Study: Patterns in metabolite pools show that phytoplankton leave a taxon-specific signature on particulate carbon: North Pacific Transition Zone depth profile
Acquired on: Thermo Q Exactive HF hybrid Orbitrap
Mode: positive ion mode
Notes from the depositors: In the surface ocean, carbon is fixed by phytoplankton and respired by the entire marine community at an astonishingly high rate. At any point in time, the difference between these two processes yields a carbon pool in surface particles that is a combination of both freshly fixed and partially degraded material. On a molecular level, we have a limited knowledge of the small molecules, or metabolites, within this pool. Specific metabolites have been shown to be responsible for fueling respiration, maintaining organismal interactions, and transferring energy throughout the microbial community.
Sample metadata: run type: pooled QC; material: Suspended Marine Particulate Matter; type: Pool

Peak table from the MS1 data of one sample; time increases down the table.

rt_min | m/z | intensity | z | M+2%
2.48 | 658.251 | 5.4e4 | - | -
2.48 | 227.538 | 3.8e4 | - | -
2.48 | 313.143 | 3.7e4 | - | -
2.50 | 96.045 | 1.3e5 | - | -
2.50 | 91.095 | 5.1e4 | - | -
2.50 | 240.123 | 4.3e4 | - | -
2.50 | 206.129 | 3.3e4 | - | -
2.51 | 251.985 | 3.8e4 | - | -
2.53 | 172.181 | 8.0e4 | - | -
2.53 | 134.118 | 5.5e4 | - | -
2.53 | 100.059 | 4.7e4 | - | -
2.54 | 212.033 | 7.1e4 | - | -
2.54 | 257.113 | 6.6e4 | - | -
2.54 | 398.994 | 4.9e4 | - | -
2.54 | 183.161 | 4.4e4 | - | -
2.54 | 148.039 | 3.8e4 | - | -
2.54 | 108.056 | 3.4e4 | - | -
2.56 | 89.071 | 1.8e5 | - | -
2.56 | 867.340 | 4.7e4 | - | -
2.56 | 328.202 | 3.8e4 | - | -
2.56 | 152.128 | 3.7e4 | - | -
2.56 | 130.065 | 3.7e4 | - | -
2.56 | 269.035 | 3.6e4 | - | -
2.56 | 158.097 | 3.6e4 | - | -
2.56 | 147.931 | 3.4e4 | - | -
2.57 | 340.123 | 4.3e4 | - | -
2.57 | 79.022 | 3.7e4 | - | -
2.57 | 226.211 | 3.7e4 | - | -
2.61 | 151.092 | 1.2e5 | - | -
2.61 | 274.057 | 5.7e4 | - | -
2.61 | 147.977 | 4.5e4 | - | -
2.61 | 180.077 | 3.7e4 | - | -
2.62 | 115.123 | 9.4e4 | - | -
2.62 | 212.895 | 4.4e4 | - | -
2.62 | 190.050 | 3.9e4 | - | -
2.64 | 261.116 | 3.2e4 | - | -
2.65 | 106.066 | 3.9e4 | - | -
2.67 | 150.091 | 4.8e4 | - | -
2.67 | 656.754 | 3.9e4 | - | -
2.67 | 73.077 | 3.6e4 | - | -
